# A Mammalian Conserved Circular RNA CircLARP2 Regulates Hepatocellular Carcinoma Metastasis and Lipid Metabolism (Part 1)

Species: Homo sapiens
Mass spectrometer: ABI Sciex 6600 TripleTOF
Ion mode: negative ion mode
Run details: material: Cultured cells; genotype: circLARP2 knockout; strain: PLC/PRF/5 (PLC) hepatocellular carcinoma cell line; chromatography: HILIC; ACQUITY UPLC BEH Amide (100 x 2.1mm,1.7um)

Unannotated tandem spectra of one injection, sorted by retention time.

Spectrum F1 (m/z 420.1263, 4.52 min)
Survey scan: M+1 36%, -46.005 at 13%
[247.0645, 7]
[217.0490, 9]
[199.0397, 100]
[187.0366, 5]
[152.9906, 5]
[145.0308, 9]
[124.9998, 16]
[78.9540, 5]
[71.0138, 5]

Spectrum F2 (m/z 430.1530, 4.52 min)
[299.1069, 60]
[227.0951, 40]
[218.1040, 40]
[199.0417, 100]
[154.0526, 20]
[152.9923, 20]
[146.0428, 20]
[145.0325, 60]
[144.0426, 20]
[144.0325, 40]
[142.0461, 20]
[130.0840, 20]
[124.9998, 40]
[115.0482, 20]
[89.0208, 20]
[85.0128, 40]
[83.0101, 20]
[59.0148, 40]

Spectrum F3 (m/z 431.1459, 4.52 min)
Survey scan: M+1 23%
[371.1614, 40]
[296.0866, 40]
[187.0443, 60]
[184.0584, 40]
[168.0455, 20]
[166.0515, 20]
[154.0509, 100]
[146.0462, 60]
[146.0309, 20]
[145.0275, 100]
[144.0342, 20]
[142.0461, 40]
[130.0888, 20]
[101.0245, 20]
[85.0089, 60]
[83.0101, 20]
[59.0105, 20]
[43.0028, 20]

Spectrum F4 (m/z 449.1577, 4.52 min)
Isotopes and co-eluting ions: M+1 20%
[449.1630, 28]
[348.1120, 92]
[330.0941, 8]
[247.0623, 100]
[228.0681, 27]
[218.1019, 43]
[217.0490, 27]
[210.0595, 6]
[198.0596, 5]
[187.0443, 22]
[166.0533, 5]
[154.0491, 5]
[146.0870, 7]
[145.0308, 30]
[142.0511, 32]
[88.0425, 10]
[85.0102, 9]
[83.0101, 16]

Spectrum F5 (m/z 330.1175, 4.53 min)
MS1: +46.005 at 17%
[218.1019, 26]
[210.0616, 13]
[182.0641, 13]
[146.0870, 52]
[146.0411, 39]
[145.0308, 26]
[130.0807, 13]
[116.9581, 13]
[115.0181, 13]
[112.0402, 13]
[110.9823, 13]
[102.0525, 13]
[100.0369, 13]
[88.0385, 100]
[85.0089, 39]
[83.0127, 13]
[74.0267, 13]
[71.0494, 13]

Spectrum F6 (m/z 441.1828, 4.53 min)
[220.1070, 50]
[219.1095, 34]
[218.0999, 100]
[200.0977, 5]
[199.0337, 5]
[148.0859, 5]
[146.0972, 5]
[146.0836, 18]
[146.0428, 65]
[119.0400, 9]
[102.0553, 5]
[90.0459, 14]
[89.0447, 9]
[88.0398, 91]
[71.0494, 5]
[71.0150, 9]
[71.0067, 5]
[59.0126, 5]

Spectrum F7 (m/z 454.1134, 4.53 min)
[342.1420, 67]
[298.1623, 67]
[229.1325, 100]
[224.1088, 100]
[220.1049, 100]
[219.1054, 100]
[218.1019, 100]
[195.9651, 33]
[184.0032, 33]
[180.1147, 100]
[148.0363, 33]
[146.0802, 33]
[145.9902, 33]
[137.1043, 33]
[119.0324, 33]
[112.0075, 33]
[88.0385, 33]
[86.0225, 67]

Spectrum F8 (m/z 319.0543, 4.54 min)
[218.1040, 33]
[218.0500, 11]
[187.0424, 33]
[148.0466, 33]
[146.0853, 92]
[146.0462, 11]
[130.0855, 11]
[116.0632, 11]
[102.0624, 11]
[99.0430, 22]
[98.0220, 11]
[89.0314, 11]
[88.0424, 100]
[72.9942, 22]
[71.0138, 33]
[61.9874, 56]
[46.9974, 33]
[41.9942, 11]

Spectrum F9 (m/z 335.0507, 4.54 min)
[289.0996, 33]
[148.0432, 100]
[147.0430, 33]
[146.0445, 33]
[130.0887, 33]
[125.0359, 33]
[100.0355, 33]
[97.0090, 33]
[88.0438, 67]
[46.9955, 67]

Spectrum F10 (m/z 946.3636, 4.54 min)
[886.8294, 100]
[886.3064, 100]
[485.2811, 100]

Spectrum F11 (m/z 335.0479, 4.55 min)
[317.0924, 13]
[194.0695, 13]
[164.0585, 13]
[148.0449, 80]
[146.0802, 13]
[146.0445, 38]
[114.0241, 13]
[112.9807, 13]
[102.0524, 25]
[102.0482, 13]
[100.0313, 13]
[88.0385, 13]
[58.0312, 25]
[46.9965, 100]

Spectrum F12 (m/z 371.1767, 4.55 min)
[218.0977, 59]
[150.0416, 47]
[149.0518, 24]
[148.0483, 47]
[146.0869, 35]
[146.0734, 12]
[146.0479, 35]
[142.0494, 12]
[138.0206, 24]
[101.0330, 12]
[100.0369, 24]
[89.0248, 12]
[88.0385, 100]
[64.9662, 12]
[59.0105, 24]
[58.0269, 12]
[48.9909, 35]
[46.9945, 35]
